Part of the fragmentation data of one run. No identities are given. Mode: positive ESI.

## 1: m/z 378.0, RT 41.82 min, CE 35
310.0 100

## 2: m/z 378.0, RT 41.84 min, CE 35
310.0 100

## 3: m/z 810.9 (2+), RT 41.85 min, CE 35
736.6 100
679.9 34
680.5 26
1164.5 20
788.1 18
722.6 16
1165.5 10
793.6 9
665.9 9
501.3 8
1065.5 8
1221.6 8
737.5 7
666.5 7
551.4 6
792.8 6
994.4 5
727.7 5

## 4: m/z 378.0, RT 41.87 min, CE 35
310.0 100

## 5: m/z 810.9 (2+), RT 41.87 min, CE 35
736.6 100
680.1 48
722.6 18
788.1 17
666.1 17
1164.5 17
1165.6 10
737.5 9
1065.5 8
1221.6 6
793.4 5
680.9 5
501.2 5
728.1 4
1222.6 4
994.4 4
792.8 4
1066.5 4

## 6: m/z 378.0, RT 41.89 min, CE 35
310.0 100

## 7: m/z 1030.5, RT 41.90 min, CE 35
868.3 100
721.4 55
850.3 15
703.4 8
883.4 6
1012.3 4
793.5 4
739.2 3
832.4 3
618.4 2

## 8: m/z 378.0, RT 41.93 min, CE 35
310.0 100

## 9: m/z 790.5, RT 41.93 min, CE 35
439.4 100
465.4 92
541.4 62
559.4 60
567.4 58
421.3 46
737.1 42
575.3 39
285.2 34
565.4 33
557.4 32
577.4 29
703.3 27
772.5 25
583.4 23
267.2 20
477.3 18
349.3 18

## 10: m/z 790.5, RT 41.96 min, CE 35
439.3 100
465.2 71
541.4 64
559.3 58
421.3 49
567.4 45
565.3 39
575.5 32
447.4 30
737.3 30
285.3 24
557.3 24
267.2 24
349.3 19
628.4 18
477.3 18
772.4 17
583.4 17

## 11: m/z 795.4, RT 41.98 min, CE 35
709.4 100
667.3 29
777.4 28
541.3 22
469.2 13
625.3 12
641.4 11
693.4 10
551.4 7
612.3 7
611.4 6
385.3 6
567.3 6
485.3 6
623.3 6
583.3 6
569.3 5
735.4 4

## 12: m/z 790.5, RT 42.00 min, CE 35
439.2 100
465.2 79
559.4 55
541.3 54
421.3 43
565.3 35
567.3 26
575.3 26
703.3 24
628.5 23
557.4 22
267.2 21
285.2 20
737.2 19
447.3 19
721.1 19
577.3 17
349.3 17

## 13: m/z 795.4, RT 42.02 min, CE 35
709.3 100
667.4 35
777.4 31
541.3 18
469.2 15
641.3 11
693.4 11
625.3 8
485.2 7
385.3 6
612.3 6
551.3 6
583.4 6
611.3 6
623.4 6
567.3 5
569.4 5
749.4 5

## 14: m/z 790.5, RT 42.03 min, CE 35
439.3 100
465.3 93
559.4 68
541.4 65
575.3 36
565.3 33
267.2 29
421.4 28
453.3 28
567.4 25
703.2 25
285.3 23
447.4 22
557.3 20
477.3 20
737.2 19
628.3 19
461.2 18

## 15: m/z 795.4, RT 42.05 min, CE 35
709.4 100
667.4 41
777.4 33
541.3 18
469.3 15
641.3 12
693.4 8
625.3 7
612.3 6
611.4 5
385.3 5
583.4 5
485.2 5
551.3 5
623.3 5
567.3 5
749.5 5
513.3 4

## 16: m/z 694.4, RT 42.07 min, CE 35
454.3 100
482.4 95
481.3 75
453.2 66
650.3 8
465.3 5
532.4 5
467.3 4
626.4 4
533.4 4
470.1 4
466.3 3
468.3 3
676.5 3
455.3 2
471.3 2
269.3 2

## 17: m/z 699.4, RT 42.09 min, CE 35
537.3 100
538.4 8
365.2 5
421.2 3

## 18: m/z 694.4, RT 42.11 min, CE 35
454.2 100
482.3 98
453.2 60
481.3 58
650.4 8
532.4 6
470.4 5
465.2 5
471.4 5
626.4 4
533.3 4
469.3 4
467.4 4
468.5 3
466.2 3
455.3 2
483.2 2

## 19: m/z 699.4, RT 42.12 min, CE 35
537.3 100
538.4 8
365.2 5
421.2 2

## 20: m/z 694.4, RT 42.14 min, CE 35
482.2 100
454.3 89
481.2 50
453.2 48
465.2 11
471.3 10
626.5 6
676.5 6
532.5 5
470.3 5
466.3 4
650.5 3
533.5 3
469.3 3
483.4 2
666.4 2

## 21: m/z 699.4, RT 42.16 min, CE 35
537.3 100
538.3 9
365.2 6
421.2 3

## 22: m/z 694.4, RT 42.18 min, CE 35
482.2 100
454.3 83
481.2 60
453.2 59
465.2 17
471.4 10
469.4 5
625.9 4
626.5 4
533.3 4
466.3 4
532.4 3
666.2 3
650.3 3
676.4 3
470.3 2

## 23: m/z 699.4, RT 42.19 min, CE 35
537.3 100
538.4 9
365.1 5
421.2 2

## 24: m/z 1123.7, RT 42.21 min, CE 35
1065.6 100
1105.7 24
994.6 7
1037.6 4
1095.7 4
1066.6 3
863.5 2

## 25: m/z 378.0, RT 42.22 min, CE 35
310.0 100

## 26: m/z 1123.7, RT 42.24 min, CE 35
1065.6 100
1105.7 25
994.6 8
1037.6 4
1095.6 3
1066.6 3
863.5 2

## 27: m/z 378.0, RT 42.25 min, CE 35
310.0 100

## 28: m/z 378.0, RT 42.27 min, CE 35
310.0 100

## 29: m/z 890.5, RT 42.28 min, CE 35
829.6 100
830.5 37
829.0 30
871.5 25
872.5 11
611.3 7
760.2 6
520.4 5
551.6 5
550.8 5
811.5 5
519.2 4
808.6 4
837.1 4
816.8 3
844.5 3
565.4 3
552.4 3

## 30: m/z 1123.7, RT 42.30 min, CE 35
1065.6 100
1105.7 24
994.6 8
1095.7 4
1037.6 4
1066.7 3
863.5 3

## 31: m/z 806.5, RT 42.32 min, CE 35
575.4 100
455.2 80
481.2 75
644.2 51
301.2 50
788.4 42
565.3 41
383.3 39
591.4 38
465.3 28
787.4 27
349.4 26
593.5 26
557.3 24
495.2 24
267.3 23
365.3 21
511.4 20

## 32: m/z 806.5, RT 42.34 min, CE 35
575.4 100
481.2 82
455.2 78
644.4 77
301.2 51
383.4 50
787.7 48
565.3 46
349.2 44
788.4 40
557.3 35
593.3 35
267.2 32
591.2 31
275.3 30
437.3 28
291.3 27
511.4 25

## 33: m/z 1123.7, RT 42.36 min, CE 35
1065.6 100
1105.6 25
994.6 7
1037.6 4
1066.6 4
1095.6 3
863.5 3

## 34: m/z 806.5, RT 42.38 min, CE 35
575.3 100
644.4 64
301.2 62
455.2 56
481.2 53
788.4 44
283.2 43
591.4 41
383.3 38
557.5 35
565.3 34
593.2 27
291.2 24
349.3 23
465.2 23
437.5 23
275.3 23
787.3 23

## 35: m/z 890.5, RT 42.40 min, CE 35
829.6 100
830.5 55
871.6 52
801.8 25
828.9 24
872.6 24
867.8 18
868.5 18
760.3 16
611.3 15
727.6 14
565.4 13
729.6 13
551.4 13
840.9 12
739.1 12
793.2 11
808.8 10

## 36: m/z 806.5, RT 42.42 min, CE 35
301.3 100
575.4 83
455.3 80
481.3 59
644.4 56
465.3 47
787.4 47
591.3 44
593.4 40
581.3 36
788.4 35
557.4 34
383.3 34
291.3 32
753.1 30
469.2 29
495.3 28
437.3 28

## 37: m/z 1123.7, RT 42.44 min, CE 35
1065.6 100
1105.7 25
994.6 7
1037.6 4
1066.7 4
1095.6 3
863.4 2

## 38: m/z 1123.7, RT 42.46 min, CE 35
1065.6 100
1105.6 24
994.6 7
1066.6 4
1095.7 4
1037.6 4
863.5 3

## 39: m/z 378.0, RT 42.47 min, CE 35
310.0 100

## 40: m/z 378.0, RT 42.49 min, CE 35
310.0 100

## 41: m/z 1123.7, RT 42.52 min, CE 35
1065.6 100
1105.7 24
994.6 7
1037.6 4
1095.7 4
1066.6 3
863.5 3

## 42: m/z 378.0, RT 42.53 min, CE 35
309.9 100

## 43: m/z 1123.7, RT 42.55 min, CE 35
1065.6 100
1105.6 23
994.6 8
1037.6 4
1095.6 4
1066.6 4
863.4 2

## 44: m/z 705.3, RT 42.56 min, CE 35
481.2 100
465.3 75
637.4 7
543.4 3

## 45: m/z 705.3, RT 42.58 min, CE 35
481.2 100
465.3 68
637.4 8
543.3 3

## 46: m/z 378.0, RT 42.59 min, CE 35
310.0 100

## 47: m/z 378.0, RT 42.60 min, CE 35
310.0 100

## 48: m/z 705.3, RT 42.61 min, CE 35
481.2 100
465.2 66
637.4 11
543.3 2

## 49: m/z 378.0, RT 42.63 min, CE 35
310.0 100

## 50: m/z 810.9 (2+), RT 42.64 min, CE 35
736.6 100
679.9 36
680.5 25
788.1 18
1164.6 17
722.6 15
666.0 14
1165.6 10
683.4 10
737.4 9
1065.5 8
793.4 8
1221.5 7
728.0 6
994.4 4
788.9 4
1222.6 4
801.7 4

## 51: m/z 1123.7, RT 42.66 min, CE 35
1065.6 100
1105.6 25
994.6 7
1037.7 4
1095.7 4
1066.7 3
863.4 3

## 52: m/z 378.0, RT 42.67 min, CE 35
310.0 100

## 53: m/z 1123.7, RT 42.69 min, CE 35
1065.6 100
1105.6 24
994.6 7
1037.6 4
1095.7 4
1066.7 3
863.4 3

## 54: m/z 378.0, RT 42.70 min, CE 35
310.0 100

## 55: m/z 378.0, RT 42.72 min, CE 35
310.0 100

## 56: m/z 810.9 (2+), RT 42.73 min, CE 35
736.3 100
737.0 74
679.8 45
680.5 41
1164.5 29
788.1 26
793.6 15
722.4 15
665.9 14
1165.5 14
1221.5 13
1065.5 13
723.0 11
666.5 11
727.8 8
1222.6 8
801.6 7
994.4 7

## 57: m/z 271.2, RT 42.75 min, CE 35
253.1 100
215.3 76
205.2 65
107.0 60
159.1 59
173.1 56
207.3 56
229.1 48
169.1 45
255.5 37
161.3 34
148.9 34
230.3 33
171.1 27
153.2 24
213.1 20
106.1 20
211.1 18

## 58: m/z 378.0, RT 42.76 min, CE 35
309.9 100

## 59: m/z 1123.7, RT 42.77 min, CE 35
1065.6 100
1105.6 24
994.6 7
1037.6 4
1095.6 4
1066.7 3
863.4 3

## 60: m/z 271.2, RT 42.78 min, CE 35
213.3 100
253.3 93
209.3 75
215.2 71
133.2 48
187.2 46
244.2 43
256.2 34
207.1 33
166.2 29
179.3 28
161.1 26
109.0 25
121.2 23
135.3 21
167.2 21
91.0 21
129.2 20

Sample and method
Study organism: Eucommia ulmoides
Acquired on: LTQ-FT (Thermo Fisher Scientific)
Sample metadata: organism: Eucommia ulmoides; tissue: leaf; isolate: KDRI2022_SE33_EU0001
Data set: Eucommia ulmoides leaf metabolite analysis
Accession: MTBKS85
